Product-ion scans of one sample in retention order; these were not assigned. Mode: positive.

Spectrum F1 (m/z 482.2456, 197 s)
84.014 174
110.045 120
120.055 999
121.058 100
126.029 613
156.054 147
185.079 96
279.156 483
280.165 87
438.291 96

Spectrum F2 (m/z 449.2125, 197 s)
70.033 125
86.066 110
120.055 177
130.040 283
132.056 138
159.070 775
170.039 999
171.042 141
263.124 767
264.127 117

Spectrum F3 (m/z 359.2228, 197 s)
86.067 159
114.029 68
116.044 131
147.068 58
148.089 645
185.078 68
188.087 420
211.126 71
295.060 78
359.224 999

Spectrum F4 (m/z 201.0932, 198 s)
67.022 110
79.023 65
81.039 54
91.025 316
93.041 257
95.057 999
109.074 235
119.059 136
137.072 109
184.093 72

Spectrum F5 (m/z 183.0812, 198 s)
67.022 262
79.023 220
81.039 209
91.025 999
93.041 375
95.057 829
109.073 229
119.059 326
127.007 351
137.072 197

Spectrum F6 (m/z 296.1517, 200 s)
79.023 71
103.026 228
107.021 209
131.024 120
148.089 814
161.098 68
185.085 66
195.072 85
257.040 73
296.152 999

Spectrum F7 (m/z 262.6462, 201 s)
109.074 144
120.055 408
124.991 99
127.007 999
145.052 102
185.078 102
186.086 471
188.124 229
230.079 222
249.126 221

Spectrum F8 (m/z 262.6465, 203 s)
81.039 103
109.075 109
120.054 237
124.991 104
127.007 999
128.011 85
185.077 104
186.086 540
230.079 218
249.127 162

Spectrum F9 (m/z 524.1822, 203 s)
117.043 999
120.055 224
121.003 130
159.069 134
184.071 261
185.078 422
186.085 178
198.087 549
346.112 226
480.191 456

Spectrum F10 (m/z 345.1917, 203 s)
128.046 212
132.041 157
142.062 113
142.100 103
148.088 82
184.077 105
186.093 999
187.095 104
188.107 73
200.109 534

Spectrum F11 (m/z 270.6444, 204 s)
127.007 999
128.010 70
136.038 51
151.089 156
152.988 65
171.001 220
185.078 60
186.086 667
187.089 71
230.079 321

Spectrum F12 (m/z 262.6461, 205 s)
121.039 999
124.991 93
125.999 132
127.007 456
183.045 162
185.077 179
186.086 258
213.004 69
223.036 71
230.079 102

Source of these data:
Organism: Coprinellus micaceus
Mass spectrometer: impact HD
Extract: methanol
Material: mushroom fruiting body tissue
Setting: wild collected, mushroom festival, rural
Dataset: Mount Pisgah Mushrooms 2019 Samples
Keywords: Mushrooms, Mount Pisgah
Accession: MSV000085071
